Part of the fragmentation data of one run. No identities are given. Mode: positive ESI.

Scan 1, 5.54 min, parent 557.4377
557.430 (rel. int. 1000)
557.440 (rel. int. 892)
548.907 (rel. int. 103)
89.061 (rel. int. 51)

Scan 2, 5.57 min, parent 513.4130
513.412 (rel. int. 1000)
513.418 (rel. int. 626)
504.874 (rel. int. 123)
505.386 (rel. int. 61)

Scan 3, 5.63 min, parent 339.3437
339.346 (rel. int. 1000)
256.959 (rel. int. 109)
278.931 (rel. int. 109)
59.061 (rel. int. 54)

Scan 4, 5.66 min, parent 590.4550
590.454 (rel. int. 1000)
59.064 (rel. int. 57)
107.966 (rel. int. 57)
133.084 (rel. int. 57)
323.170 (rel. int. 57)
427.195 (rel. int. 57)
443.039 (rel. int. 57)
484.861 (rel. int. 57)
496.161 (rel. int. 57)
503.435 (rel. int. 57)
506.051 (rel. int. 57)
528.745 (rel. int. 57)
528.862 (rel. int. 57)
529.174 (rel. int. 57)
530.322 (rel. int. 57)
530.787 (rel. int. 57)
530.826 (rel. int. 57)
546.273 (rel. int. 57)
546.778 (rel. int. 57)

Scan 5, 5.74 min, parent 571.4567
571.452 (rel. int. 1000)
571.459 (rel. int. 616)
562.922 (rel. int. 233)
562.906 (rel. int. 150)
563.409 (rel. int. 150)
133.085 (rel. int. 75)

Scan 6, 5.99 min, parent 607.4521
607.453 (rel. int. 1000)
607.446 (rel. int. 837)
59.065 (rel. int. 54)

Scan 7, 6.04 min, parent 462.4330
445.125 (rel. int. 1000)
445.113 (rel. int. 692)
429.086 (rel. int. 267)
445.104 (rel. int. 229)
429.092 (rel. int. 154)
341.018 (rel. int. 117)
453.845 (rel. int. 75)

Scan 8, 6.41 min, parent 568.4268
568.422 (rel. int. 1000)
568.432 (rel. int. 784)
476.361 (rel. int. 131)
551.445 (rel. int. 85)

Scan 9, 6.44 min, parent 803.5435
803.547 (rel. int. 1000)
184.071 (rel. int. 51)
715.864 (rel. int. 51)
733.936 (rel. int. 51)
737.401 (rel. int. 51)
741.346 (rel. int. 51)
741.743 (rel. int. 51)
741.820 (rel. int. 51)
741.897 (rel. int. 51)
742.678 (rel. int. 51)
743.799 (rel. int. 51)

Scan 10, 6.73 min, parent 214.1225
127.085 (rel. int. 1000)
197.129 (rel. int. 1000)
155.085 (rel. int. 392)
172.137 (rel. int. 392)
197.123 (rel. int. 392)
214.119 (rel. int. 392)
58.067 (rel. int. 196)
70.065 (rel. int. 196)
140.999 (rel. int. 196)
154.046 (rel. int. 196)
154.951 (rel. int. 196)

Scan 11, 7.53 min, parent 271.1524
271.151 (rel. int. 1000)
253.227 (rel. int. 756)
186.151 (rel. int. 488)
59.062 (rel. int. 244)

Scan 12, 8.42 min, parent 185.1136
185.117 (rel. int. 1000)
185.111 (rel. int. 639)
81.045 (rel. int. 122)
84.080 (rel. int. 122)
84.085 (rel. int. 122)
126.089 (rel. int. 78)
143.081 (rel. int. 78)
167.975 (rel. int. 78)

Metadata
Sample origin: Homo sapiens
Study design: Plasma lipidomics of women with cervical intraepithelial neoplasia grades 1 and 2/3, cervical cancer, and healthy controls. The study asks how plasma lipids change along progression from normal to precancer to cancer.
Preparation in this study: Plasma lipid extraction; UPLC (ACQUITY H-Class) coupled to TripleTOF 5600 mass spectrometer.
Sample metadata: material: plasma
Data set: Comparable plasma lipid changes in patients with high-grade cervical intraepithelial neoplasia and patients with cervical cancer
